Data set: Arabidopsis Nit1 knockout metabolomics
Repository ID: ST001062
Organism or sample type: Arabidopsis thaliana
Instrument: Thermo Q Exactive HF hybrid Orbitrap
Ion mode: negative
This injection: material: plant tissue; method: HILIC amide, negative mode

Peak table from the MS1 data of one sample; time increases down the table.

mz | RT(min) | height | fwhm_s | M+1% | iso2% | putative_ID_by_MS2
61.987 | 0.13 | 5.3e6 | 4 | - | - |
61.987 | 0.26 | 5.2e6 | 4 | - | - |
61.987 | 0.38 | 5.3e6 | 5 | 0 | - |
61.987 | 0.43 | 5.3e6 | 3 | - | - |
61.987 | 0.46 | 5.3e6 | 5 | - | - |
61.987 | 0.57 | 5.2e6 | 3 | - | - |
61.987 | 0.66 | 5.0e6 | 3 | - | - |
61.987 | 0.71 | 5.3e6 | 5 | - | - |
90.009 | 0.77 | 6.3e6 | 2 | - | - |
98.948 | 0.79 | 8.7e6 | 2 | - | - |
94.003 | 0.84 | 6.3e6 | 2 | 4 | - |
61.987 | 0.91 | 6.6e6 | 9 | - | - |
163.025 | 0.94 | 5.2e6 | 2 | 6 | - |
104.024 | 0.94 | 1.1e7 | 2 | 5 | - |
91.029 | 0.95 | 6.8e6 | 1 | 5 | - |
135.970 | 1.01 | 6.9e6 | 2 | 2 | 4 | C2H2NO4S-
68.013 | 1.02 | 1.5e7 | 2 | 3 | - |
61.987 | 1.02 | 5.5e6 | 2 | - | - |
126.904 | 1.03 | 4.3e7 | 2 | - | - |
222.937 | 1.03 | 1.6e7 | 2 | 4 | - |
160.039 | 1.03 | 9.5e6 | 2 | 10 | - |
144.044 | 1.04 | 8.2e6 | 2 | 9 | - | C9H6NO-
265.148 | 1.05 | 5.7e6 | 2 | 13 | - |
287.836 | 1.06 | 9.0e6 | 2 | 5 | 17 |
321.938 | 1.06 | 6.3e6 | 2 | 7 | 22 |
229.861 | 1.06 | 5.3e6 | 2 | 2 | 12 |
426.968 | 1.10 | 1.2e7 | 2 | 9 | 4 |
61.987 | 1.11 | 5.0e6 | 4 | - | - |
61.987 | 1.15 | 5.1e6 | 7 | - | - |
263.016 | 1.17 | 6.3e6 | 2 | 8 | 2 |
339.200 | 1.20 | 6.7e6 | 2 | 21 | 4 |
325.184 | 1.23 | 8.6e6 | 3 | 20 | 4 |
126.904 | 1.23 | 2.3e8 | 2 | - | - |
271.844 | 1.23 | 2.2e7 | 1 | - | - |
299.875 | 1.23 | 9.1e6 | 2 | - | - |
254.817 | 1.23 | 6.1e6 | 2 | - | - |
311.169 | 1.24 | 1.0e7 | 3 | 19 | 5 |
254.982 | 1.25 | 6.1e6 | 2 | 6 | 4 | C6H7O9S-
112.984 | 1.26 | 1.3e8 | 2 | - | - |
68.994 | 1.27 | 2.2e7 | 2 | 1 | - |
223.061 | 1.28 | 1.4e7 | 2 | 12 | 1 | Sinapic acid, C11H12O5 [M-H]-
287.002 | 1.28 | 9.6e6 | 2 | 9 | - |
219.014 | 1.29 | 2.1e7 | 2 | 8 | 2 | C7H7O8-
208.985 | 1.29 | 5.9e6 | 2 | - | - |
137.023 | 1.32 | 7.1e6 | 2 | 8 | - |
417.060 | 1.34 | 7.2e6 | 2 | 19 | 30 |
165.018 | 1.34 | 5.0e6 | 2 | 8 | - | C8H5O4-
370.070 | 1.35 | 6.0e6 | 2 | 17 | 30 |
285.019 | 1.36 | 6.6e6 | 2 | - | - |
178.017 | 1.36 | 5.6e6 | 1 | - | - |
163.024 | 1.36 | 8.9e6 | 2 | - | - |
61.987 | 1.36 | 5.5e6 | 2 | - | - |
186.113 | 1.36 | 5.5e6 | 2 | 10 | - |
235.997 | 1.36 | 5.1e6 | 3 | - | - |
226.003 | 1.37 | 1.9e7 | 2 | 5 | 14 |
175.024 | 1.37 | 5.9e6 | 2 | 7 | - |
263.016 | 1.37 | 5.8e6 | 2 | 8 | - |
211.987 | 1.38 | 6.2e6 | 2 | 5 | 14 |
591.173 | 1.40 | 9.6e6 | 3 | 30 | 7 |
129.018 | 1.42 | 9.1e6 | 2 | 6 | - | C5H5O4-
155.034 | 1.51 | 1.4e7 | 3 | 8 | 1 | C7H7O4-
132.867 | 1.64 | 6.2e6 | 2 | - | - |
134.864 | 1.65 | 8.3e6 | 3 | - | - |
103.039 | 1.68 | 5.1e6 | 3 | 4 | - |
61.987 | 1.90 | 8.7e6 | 3 | - | - |
61.987 | 1.93 | 3.2e7 | 2 | - | - |
61.987 | 1.94 | 5.8e7 | 2 | - | - |
61.987 | 1.97 | 1.7e8 | 2 | - | - |
61.987 | 2.02 | 3.0e8 | 3 | - | - |
480.136 | 2.04 | 1.7e7 | 5 | 20 | 5 |
432.188 | 2.04 | 7.1e6 | 5 | 20 | 3 |
146.965 | 2.04 | 5.6e6 | 5 | - | - |
61.987 | 2.06 | 5.2e8 | 4 | - | - |
61.987 | 2.07 | 5.2e8 | 2 | - | - |
415.100 | 2.12 | 8.2e6 | 4 | 18 | 4 |
146.965 | 2.12 | 7.6e6 | 9 | - | - |
61.987 | 2.13 | 7.7e8 | 6 | - | - |
63.991 | 2.13 | 5.6e6 | 7 | - | - |
61.987 | 2.15 | 7.0e8 | 2 | - | - |
448.183 | 2.15 | 1.4e8 | 5 | 22 | 4 |
431.192 | 2.15 | 5.4e6 | 4 | - | - |
61.987 | 2.17 | 7.2e8 | 2 | - | - |
61.987 | 2.20 | 8.3e8 | 1 | - | - |
432.187 | 2.20 | 6.8e6 | 5 | - | - |
61.987 | 2.22 | 1.0e9 | 5 | - | - |
420.152 | 2.24 | 6.2e6 | 3 | 17 | - |
61.987 | 2.26 | 9.8e8 | 3 | - | - |
61.987 | 2.29 | 1.0e9 | 3 | - | - |
63.991 | 2.29 | 9.2e6 | 9 | - | - |
146.965 | 2.29 | 7.8e6 | 7 | - | - |
61.987 | 2.35 | 1.2e9 | 5 | - | - |
61.987 | 2.38 | 1.2e9 | 2 | - | - |
61.987 | 2.40 | 1.4e9 | 7 | - | - |
146.965 | 2.41 | 9.1e6 | 3 | - | - |
61.987 | 2.44 | 1.3e9 | 2 | - | - |
274.120 | 2.46 | 5.3e6 | 3 | - | - |
61.987 | 2.49 | 1.4e9 | 2 | - | - |
61.987 | 2.51 | 1.4e9 | 5 | - | - |
61.987 | 2.53 | 1.4e9 | 2 | - | - |
61.987 | 2.57 | 1.5e9 | 3 | - | - |
448.183 | 2.57 | 3.2e7 | 4 | 19 | - |
61.987 | 2.58 | 1.6e9 | 2 | - | - |
61.987 | 2.63 | 1.6e9 | 3 | - | - |
61.987 | 2.65 | 1.6e9 | 2 | - | - |
61.987 | 2.67 | 1.6e9 | 2 | - | - |
61.987 | 2.69 | 1.6e9 | 3 | - | - |
61.987 | 2.73 | 1.7e9 | 3 | - | - |
61.987 | 2.76 | 1.7e9 | 2 | - | - |
61.987 | 2.80 | 1.8e9 | 5 | - | - |
61.987 | 2.84 | 1.8e9 | 3 | - | - |
449.113 | 2.88 | 3.2e7 | 7 | - | - |
61.978 | 2.88 | 2.2e7 | 4 | - | - |
61.987 | 2.91 | 1.7e9 | 1 | - | - |
61.987 | 2.93 | 1.8e9 | 2 | - | - |
448.110 | 2.93 | 1.7e8 | 7 | - | - |
450.199 | 2.93 | 8.0e6 | 5 | 19 | - |
450.115 | 2.93 | 7.1e6 | 7 | 18 | - |
61.996 | 2.96 | 2.0e7 | 2 | - | - |
61.979 | 2.97 | 1.4e7 | 3 | - | - |
61.978 | 2.99 | 2.2e7 | 6 | - | - |
61.996 | 2.99 | 8.3e6 | 1 | - | - |
146.965 | 3.02 | 9.3e6 | 9 | - | - |
61.987 | 3.03 | 1.9e9 | 2 | - | - |
448.183 | 3.03 | 6.3e7 | 4 | 22 | 2 |
61.987 | 3.06 | 1.9e9 | 2 | - | - |
61.987 | 3.07 | 1.9e9 | 2 | - | - |
61.987 | 3.08 | 1.9e9 | 2 | - | - |
228.083 | 3.10 | 8.3e7 | 3 | 5 | 2 |
61.987 | 3.11 | 1.9e9 | 3 | - | - |
61.987 | 3.13 | 1.9e9 | 3 | - | - |
61.987 | 3.15 | 1.9e9 | 2 | - | - |
61.987 | 3.17 | 1.9e9 | 2 | - | - |
61.987 | 3.18 | 1.9e9 | 2 | - | - |
146.965 | 3.18 | 6.6e6 | 6 | - | - |
61.987 | 3.19 | 2.1e9 | 4 | - | - |
61.987 | 3.24 | 1.9e9 | 2 | - | - |
61.987 | 3.25 | 2.1e9 | 4 | - | - |
63.991 | 3.28 | 1.8e7 | 67 | - | - |
61.987 | 3.31 | 2.1e9 | 5 | - | - |
218.103 | 3.32 | 6.9e6 | 4 | 10 | - | pantothenic acid, C9H17NO5 [M-H]-
450.199 | 3.32 | 5.8e6 | 10 | 26 | - |
281.099 | 3.33 | 2.4e7 | 6 | 12 | - | C9H17N2O8-
61.987 | 3.34 | 2.0e9 | 3 | - | - |
61.987 | 3.35 | 2.0e9 | 2 | - | - |
61.987 | 3.36 | 2.1e9 | 2 | - | - |
61.987 | 3.38 | 2.0e9 | 2 | - | - |
448.110 | 3.40 | 6.2e7 | 9 | 19 | 4 |
61.987 | 3.41 | 2.0e9 | 3 | - | - |
61.987 | 3.43 | 2.1e9 | 5 | - | - |
448.183 | 3.45 | 4.1e7 | 5 | 19 | 3 |
241.899 | 3.45 | 2.2e7 | 14 | 1 | - |
61.987 | 3.48 | 2.2e9 | 3 | - | - |
61.987 | 3.50 | 2.0e9 | 2 | - | - |
61.987 | 3.52 | 2.1e9 | 2 | - | - |
61.987 | 3.54 | 2.1e9 | 1 | - | - |
61.987 | 3.57 | 2.2e9 | 6 | - | - |
230.013 | 3.58 | 1.0e7 | 6 | 8 | - |
61.996 | 3.60 | 2.6e7 | 3 | - | - |
61.978 | 3.60 | 1.5e7 | 3 | - | - |
195.905 | 3.61 | 9.9e6 | 14 | - | - |
162.939 | 3.63 | 9.1e6 | 16 | - | - |
61.987 | 3.64 | 2.2e9 | 1 | - | - |
61.987 | 3.65 | 2.2e9 | 4 | - | - |
303.887 | 3.65 | 5.2e6 | 22 | - | - |
61.978 | 3.69 | 2.3e7 | 1 | - | - |
61.987 | 3.72 | 2.2e9 | 2 | - | - |
61.987 | 3.75 | 2.2e9 | 3 | - | - |
61.987 | 3.77 | 2.1e9 | 1 | - | - |
161.913 | 3.77 | 8.4e6 | 14 | - | - |
61.987 | 3.78 | 2.2e9 | 1 | 0 | 1 |
61.987 | 3.79 | 2.2e9 | 2 | 0 | 1 |
62.984 | 3.79 | 1.1e7 | 82 | - | - |
61.987 | 3.80 | 2.2e9 | 2 | 0 | 1 |
61.987 | 3.81 | 1.9e9 | 1 | 0 | 1 |
219.044 | 3.81 | 3.0e7 | 2 | 5 | 4 | C7H11N2O4S-
72.992 | 3.81 | 2.9e7 | 1 | - | - |
307.086 | 3.81 | 1.6e7 | 2 | 12 | - |
211.036 | 3.81 | 1.2e7 | 1 | - | - | C8H7N2O5-
133.991 | 3.81 | 1.2e7 | 1 | - | - |
122.975 | 3.81 | 1.1e7 | 1 | - | - | C2H3O4S-
203.997 | 3.81 | 8.2e6 | 2 | - | - | C6H6NO5S-
181.994 | 3.81 | 7.8e6 | 1 | - | - |
140.968 | 3.81 | 7.6e6 | 2 | - | - |
245.895 | 3.81 | 5.9e6 | 3 | - | - |
238.072 | 3.81 | 5.5e6 | 1 | - | - |
192.033 | 3.81 | 5.0e6 | 2 | - | - |
106.980 | 3.82 | 1.7e7 | 2 | 3 | - |
243.899 | 3.82 | 1.3e7 | 3 | - | - |
128.034 | 3.83 | 2.2e7 | 13 | 6 | 1 |
106.980 | 3.86 | 2.0e7 | 4 | - | - |
61.987 | 3.88 | 9.3e7 | 8 | - | - |
61.987 | 3.88 | 8.0e7 | 3 | - | - |
197.807 | 3.89 | 5.5e6 | 22 | 3 | 47 |
117.018 | 3.97 | 7.9e7 | 6 | 0 | 1 | C4H5O4-
61.987 | 4.06 | 5.1e7 | 6 | - | - |
61.987 | 4.11 | 3.9e7 | 2 | - | - |
61.987 | 4.13 | 4.3e7 | 5 | - | - |
387.130 | 4.13 | 8.7e6 | 7 | 18 | 3 |
61.987 | 4.19 | 4.2e7 | 4 | - | - |
122.975 | 4.23 | 6.8e6 | 4 | - | - | C2H3O4S-
